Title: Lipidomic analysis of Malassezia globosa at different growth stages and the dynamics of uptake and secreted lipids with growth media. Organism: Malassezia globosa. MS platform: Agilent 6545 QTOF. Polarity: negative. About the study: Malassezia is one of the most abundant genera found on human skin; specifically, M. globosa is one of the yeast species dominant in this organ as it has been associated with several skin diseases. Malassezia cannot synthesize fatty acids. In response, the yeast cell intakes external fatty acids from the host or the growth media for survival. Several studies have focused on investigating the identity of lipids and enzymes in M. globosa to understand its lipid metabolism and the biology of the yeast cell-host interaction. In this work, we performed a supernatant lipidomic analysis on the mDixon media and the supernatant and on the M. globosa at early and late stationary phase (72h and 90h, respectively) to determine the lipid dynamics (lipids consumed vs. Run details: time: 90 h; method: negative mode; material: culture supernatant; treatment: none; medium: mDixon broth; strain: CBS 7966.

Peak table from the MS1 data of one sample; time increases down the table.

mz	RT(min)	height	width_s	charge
421.048	0.72	1.7e3	4	-
287.056	0.72	1.5e3	4	-
293.179	0.72	1.5e3	2	-
375.005	0.72	1.4e3	2	-
156.103	0.72	1.1e3	1	-
183.979	0.72	1.1e3	2	-
157.052	0.72	1.1e3	2	-
147.045	0.72	1.1e3	3	-
132.923	0.72	1.0e3	6	-
144.035	0.73	2.5e3	4	-
461.127	0.73	2.3e3	1	-
313.089	0.73	2.0e3	1	-
230.108	0.73	1.8e3	1	-
304.046	0.73	1.7e3	2	-
314.042	0.73	1.7e3	3	-
301.023	0.73	1.6e3	2	-
213.056	0.73	1.6e3	3	-
481.015	0.73	1.5e3	4	-
211.054	0.73	1.5e3	2	-
403.144	0.73	1.4e3	1	-
239.005	0.73	1.2e3	3	-
212.059	0.73	1.1e3	2	-
134.037	0.73	9.8e2	5	-
264.093	0.74	2.6e3	2	-
246.067	0.74	2.4e3	2	-
173.063	0.74	2.0e3	2	-
283.012	0.74	1.9e3	2	-
115.021	0.74	1.8e3	3	-
389.022	0.74	1.7e3	2	-
230.072	0.74	1.7e3	1	-
132.996	0.74	1.5e3	3	-
175.042	0.74	1.4e3	2	-
193.051	0.74	1.4e3	3	-
312.093	0.74	1.1e3	2	-
186.082	0.74	1.0e3	3	-
186.114	0.74	9.4e2	2	-
293.084	0.74	2.4e3	1	-
259.101	0.74	1.7e3	2	-
119.049	0.74	1.6e3	4	-
173.082	0.74	1.5e3	2	-
